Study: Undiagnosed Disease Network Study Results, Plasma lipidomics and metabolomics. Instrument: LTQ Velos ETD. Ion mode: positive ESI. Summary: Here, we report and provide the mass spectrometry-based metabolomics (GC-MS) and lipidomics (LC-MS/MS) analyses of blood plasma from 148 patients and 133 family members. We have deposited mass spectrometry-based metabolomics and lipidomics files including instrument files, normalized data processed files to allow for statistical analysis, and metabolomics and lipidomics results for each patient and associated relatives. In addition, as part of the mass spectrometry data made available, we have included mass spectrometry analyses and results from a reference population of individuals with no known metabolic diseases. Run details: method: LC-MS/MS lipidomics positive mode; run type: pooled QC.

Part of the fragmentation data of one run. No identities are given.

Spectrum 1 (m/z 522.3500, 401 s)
strong (>30%): 184.0736 185.0772
medium (5-30%): 186.0779
weak (<5%): 104.1070 504.3358 522.3546

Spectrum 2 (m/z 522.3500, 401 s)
strong (>30%): 184.0626 185.0621 504.3652
medium (5-30%): 186.0564 503.3754
weak (<5%): 502.4245

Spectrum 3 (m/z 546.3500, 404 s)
strong (>30%): 104.1070 184.0737 185.0772
medium (5-30%): 105.1102 186.0780 528.3361 546.3461
weak (<5%): 124.9998 527.3345

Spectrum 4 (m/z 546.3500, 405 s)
strong (>30%): 527.4137 528.3841
medium (5-30%): 184.0765 185.0683 529.3856
weak (<5%): 186.1574 526.5866

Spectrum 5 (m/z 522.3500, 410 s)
strong (>30%): 104.1070 184.0737 185.0773
medium (5-30%): 105.1102 186.0780 504.3362 522.3464
weak (<5%): 339.2797

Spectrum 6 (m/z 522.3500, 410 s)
strong (>30%): 504.3317
medium (5-30%): 184.0422 185.0281 186.0249 503.3539
weak (<5%): 502.3676

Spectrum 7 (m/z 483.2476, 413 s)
strong (>30%): 104.1070 184.0737 483.2493
medium (5-30%): 146.9821 185.0774 337.2746 464.3145
weak (<5%): 105.1102 258.1106 299.2588 439.2230 465.3180

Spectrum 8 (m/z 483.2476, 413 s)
strong (>30%): 184.0813 464.3637 465.3640
medium (5-30%): 104.1090 146.9512 359.2871
weak (<5%): 185.0626 337.3835

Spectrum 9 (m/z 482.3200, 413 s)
strong (>30%): 464.3510
medium (5-30%): 104.1192 184.0592
weak (<5%): 146.9623 359.2393 465.3070

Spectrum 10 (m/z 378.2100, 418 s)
strong (>30%): 99.0471 115.0369 157.0621 359.4412 360.4001 361.2092
medium (5-30%): 97.1341 100.9944 109.1234 111.1474 113.0319 141.1474 155.1237 159.0508 171.2168 191.1773 231.2473 248.0247 279.1435 290.3276 293.3087 318.2984 320.3508 332.3010 342.3838 343.3427 350.2716 369.4331

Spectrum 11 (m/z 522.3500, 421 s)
strong (>30%): 104.1070 184.0737 185.0772
medium (5-30%): 105.1102 186.0781 461.2052 504.3362 522.3466
weak (<5%): 167.9800

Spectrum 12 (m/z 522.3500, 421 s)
strong (>30%): 504.4065
medium (5-30%): 184.0616 185.1155 461.2245 503.5206
weak (<5%): 186.0922 486.4967 502.4037

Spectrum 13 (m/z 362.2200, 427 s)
strong (>30%): 344.3582 345.2249
medium (5-30%): 97.1032 99.0572 111.1038 113.0631 115.0647 123.0893 141.0802 157.1166 171.1690 215.2357 260.1616 302.2486 327.2040 343.2981
weak (<5%): 137.1037 181.1748 191.1923 232.1187 243.2350 264.2888 274.2859 285.2854 286.9972 295.2760 305.2553 316.2782

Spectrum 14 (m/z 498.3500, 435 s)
strong (>30%): 184.0737 185.0774 186.0781
medium (5-30%): 498.3459
weak (<5%): 104.1070 480.3377

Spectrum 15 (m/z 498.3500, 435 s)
strong (>30%): 184.0482 185.0477 479.4034 480.3730
medium (5-30%): 186.0500 478.5049 498.3437
weak (<5%): 481.1092

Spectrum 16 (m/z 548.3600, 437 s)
strong (>30%): 529.4180 530.3734
medium (5-30%): 184.1008 185.0634
weak (<5%): 186.0714 528.5934 531.0244

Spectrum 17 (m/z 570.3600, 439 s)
strong (>30%): 552.3635
medium (5-30%): 184.0706 510.2853 553.3846
weak (<5%): 371.1940 511.2845

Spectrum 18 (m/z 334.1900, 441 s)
strong (>30%): 215.2205 316.1978 317.1570
medium (5-30%): 97.1199 101.0738 109.1419 111.1460 113.0558 115.1272 131.1048 141.1814 149.1315 157.1566 167.0890 187.0876 204.2103 242.9487 257.1861 273.2797 274.1416 275.1071 276.1009 287.2548 292.3603 298.2661 299.1531 306.2697
weak (<5%): 165.1609

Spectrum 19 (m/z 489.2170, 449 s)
strong (>30%): 377.1061 433.1322
weak (<5%): 433.7379 471.4192

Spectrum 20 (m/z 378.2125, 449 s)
strong (>30%): 321.0318 322.0359 360.2963 361.2048 378.2077
medium (5-30%): 97.1216 99.0120 101.1374 111.0964 113.0372 115.0602 123.0314 141.1479 151.0888 157.0652 159.0842 195.1654 248.1376 311.2335 318.0513 332.3319 342.2745 343.1932 359.3548 369.7079
weak (<5%): 142.1231 155.0847 197.0034

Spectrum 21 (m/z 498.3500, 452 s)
strong (>30%): 104.1069 184.0736 185.0772
medium (5-30%): 105.1101 186.0779 480.3352 498.3465
weak (<5%): 479.3326

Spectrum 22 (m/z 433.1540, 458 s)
strong (>30%): 335.1610 377.0958
medium (5-30%): 215.1595 223.0488 244.9697 271.2312 279.0854 321.0288 415.3560
weak (<5%): 159.1011 416.3450

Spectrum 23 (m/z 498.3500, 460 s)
strong (>30%): 104.1069 184.0736 185.0772
medium (5-30%): 105.1101 186.0779 480.3351 498.3465
weak (<5%): 315.2798

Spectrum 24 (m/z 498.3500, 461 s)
strong (>30%): 184.0454 479.3964 480.3436
medium (5-30%): 104.0925 185.0511 186.0304
weak (<5%): 105.0842 478.3397 481.0272

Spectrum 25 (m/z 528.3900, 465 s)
strong (>30%): 104.1070 184.0736 528.3939
medium (5-30%): 510.3837
weak (<5%): 258.1107 345.3281

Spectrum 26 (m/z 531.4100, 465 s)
strong (>30%): 104.1069 184.0736 185.0772
medium (5-30%): 105.1102 186.0779 513.3959 531.4053
weak (<5%): 348.3410 512.3939

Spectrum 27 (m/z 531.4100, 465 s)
strong (>30%): 184.0800 512.4791 513.4428
medium (5-30%): 185.0873 186.1499
weak (<5%): 511.4077 514.1036

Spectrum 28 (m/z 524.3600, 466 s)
strong (>30%): 505.4143 506.3839
medium (5-30%): 184.0938 185.0995
weak (<5%): 186.1046

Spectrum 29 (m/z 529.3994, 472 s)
strong (>30%): 104.1069 184.0736
medium (5-30%): 105.1102 185.0772 512.3929
weak (<5%): 347.3364

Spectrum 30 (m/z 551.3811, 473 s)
strong (>30%): 492.3626
medium (5-30%): 491.5276 533.4517
weak (<5%): 493.2538 532.7563

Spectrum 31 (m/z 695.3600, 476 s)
strong (>30%): 564.9866 635.3668 677.5001 678.4767 686.6816
medium (5-30%): 335.1513 363.1919 377.2640 395.1612 407.3656 415.3540 451.1978 477.3146 507.5373 509.4314 521.3326 535.3340 537.2176 577.4353 581.5168 607.2654 621.2233 634.4027 637.5417 651.3813 660.5132 676.7509 687.3966

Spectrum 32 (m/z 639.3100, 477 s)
strong (>30%): 527.1876 583.2502
medium (5-30%): 394.0905 395.0926 526.1844 582.2472 639.3125
weak (<5%): 337.0245 338.0286 339.0296 393.0869 471.1244 525.1786

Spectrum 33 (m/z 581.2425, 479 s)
strong (>30%): 525.3742 526.1702

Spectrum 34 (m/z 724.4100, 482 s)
strong (>30%): 706.5026 707.4903 715.8845
medium (5-30%): 377.1730 480.3605 491.3779 493.2269 507.2934 533.5111 536.4288 574.4579 593.4684 594.3682 603.3128 617.9837 621.3405 636.4441 663.3743 664.5359 665.3932 666.4090 675.1719 681.3980 688.2626 689.4210 690.4715 698.6552 705.4160

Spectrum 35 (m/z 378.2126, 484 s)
strong (>30%): 97.0279 99.0136 157.1201 360.2859 361.2065
medium (5-30%): 85.0528 89.1042 95.1311 101.1360 109.1442 111.0054 113.0306 115.1296 123.1404 141.1108 142.1715 155.1987 159.0811 195.1405 196.1651 248.2059 258.2671 302.2399 318.2098 320.3268 322.0731 333.2467 343.2093

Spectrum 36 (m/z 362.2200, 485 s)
strong (>30%): 345.2772
medium (5-30%): 95.0832 99.1103 111.0704 113.0990 115.1515 123.1330 141.1286 157.0795 181.1661 285.1962 302.1732 343.3578 344.2930
weak (<5%): 132.1092 133.0828 169.1586 179.2229 193.1451 215.1747 232.1672 243.2013 260.2526 287.2436 299.1768 303.3153 327.3008 333.2909

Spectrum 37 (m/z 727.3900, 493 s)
strong (>30%): 613.2704 669.3324 727.3851
medium (5-30%): 369.1833
weak (<5%): 123.0418 557.2028

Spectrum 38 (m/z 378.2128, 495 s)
strong (>30%): 141.1614 157.0907 248.2403 318.3775 360.3212 361.2286
medium (5-30%): 101.1363 111.0690 113.1433 137.1402 142.1573 153.1435 155.1444 177.1764 195.1862 196.2433 231.2031 262.3073 280.2722 290.2730 316.3339 319.3802 321.3818 331.3838 342.3979 343.2397 350.4231 359.3065

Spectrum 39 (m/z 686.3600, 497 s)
strong (>30%): 669.4727
medium (5-30%): 627.4102 628.4147 651.5111 668.5800
weak (<5%): 325.2041 386.2780 401.2848 431.1785 459.3756 556.2935 569.3128 571.4717 598.4147 609.4407 612.4759 625.7355 626.6943 633.5008 650.7449 667.4863 674.6342

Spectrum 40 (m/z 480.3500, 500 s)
strong (>30%): 462.3430
medium (5-30%): 339.4110 419.3050 420.3339 421.2469 461.3773 463.2869
weak (<5%): 104.1055 123.1090 157.1375 181.0675 240.1620 349.2925 365.2087 366.2700 380.4213 391.4433 392.3032 393.3040 417.2947 422.3903 423.2527 434.4127 444.3505 445.2900 472.0439

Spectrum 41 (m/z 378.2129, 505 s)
strong (>30%): 319.1961
medium (5-30%): 97.1317 99.0183 113.0558 157.1263 318.1685 320.2138 359.2822 360.2076 361.2639
weak (<5%): 95.1040 109.0666 111.1321 123.1382 141.1449 171.1465 195.1331 248.2314 265.2272 289.2357 290.2343 337.2867 343.1735

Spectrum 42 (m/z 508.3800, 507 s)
strong (>30%): 104.0961 490.3873
medium (5-30%): 184.0838 431.3218 448.3623 449.3202 489.4397 491.2647
weak (<5%): 157.1190 199.0547 307.3114 377.2155 378.2957 419.2744 420.3579 447.4308 450.2983 462.4114 463.3969 472.4994 473.3564 497.0655

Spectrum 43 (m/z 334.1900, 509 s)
strong (>30%): 316.1365 317.1395
medium (5-30%): 97.0358 99.0748 101.0646 109.0779 113.0699 115.0403 123.1497 131.0601 149.1146 153.1454 155.1656 157.0310 167.1505 168.9890 171.1390 181.0909 187.1549 204.1441 215.1386 257.1621 274.0797 276.2077 299.1325 332.3974
weak (<5%): 125.1353 290.1167

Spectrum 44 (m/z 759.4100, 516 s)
strong (>30%): 401.2096 701.3592
medium (5-30%): 123.0419 184.0739 241.0628 245.0944 283.2639 371.1995 759.3989
weak (<5%): 133.0865 137.0577 149.0455 181.0839 195.0993 197.0794 209.0782 253.1407 255.1221 281.0518 282.0510 284.2654 299.0618 301.1593 359.0294 416.0374 645.3030

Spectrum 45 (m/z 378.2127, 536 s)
strong (>30%): 97.0923 99.0609 115.0588 157.0851 360.3262 361.3112
medium (5-30%): 95.1100 111.1210 113.0982 121.1437 137.1715 141.1172 143.1507 151.1377 155.0557 159.1460 169.2039 171.1210 178.9212 195.1769 196.1878 248.2133 290.3171 311.2707 318.2604 319.1460 320.2457 343.3083

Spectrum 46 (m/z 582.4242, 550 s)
strong (>30%): 524.4561
medium (5-30%): 564.2382 565.4149
weak (<5%): 283.3345 526.4811 547.4037

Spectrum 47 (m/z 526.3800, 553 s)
strong (>30%): 507.4144 508.4064
medium (5-30%): 184.0465 185.0582 186.1016
weak (<5%): 506.4592

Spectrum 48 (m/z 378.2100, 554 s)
strong (>30%): 99.0304 115.0523 157.0986 248.1229 360.3102 361.2415
medium (5-30%): 85.1126 97.1235 109.0890 113.1176 123.0933 125.1390 131.1259 137.1579 141.1677 155.1568 159.1248 171.0718 181.1645 195.1779 231.2734 290.2628 318.3300 320.2528 332.2799 343.2428 359.3666 369.1944

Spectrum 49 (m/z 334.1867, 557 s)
strong (>30%): 316.3408 317.1833
medium (5-30%): 99.1060 109.0641 111.1160 113.1388 123.1294 125.1341 131.0849 138.9189 141.1553 149.1325 151.1389 153.1403 155.1927 167.1764 169.0929 171.0744 204.1387 215.1464 222.2201 257.2062 271.3286 274.2136 276.1765 299.2718 306.2199 315.6747

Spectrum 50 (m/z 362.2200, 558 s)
strong (>30%): 344.3827 345.2217
medium (5-30%): 97.1087 99.0449 111.1472 113.0276 115.1281 123.1153 157.1143 181.1065 302.2997 317.2646 327.2684
weak (<5%): 127.1210 131.1020 139.1487 141.1657 169.1574 189.2230 215.1788 232.2455 255.1600 285.2155 304.2726 316.2126 326.2454 343.3486 347.2699

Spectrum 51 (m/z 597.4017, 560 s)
strong (>30%): 219.1790
medium (5-30%): 524.1097 579.5415 580.3816
weak (<5%): 467.2612 537.3591 578.4813
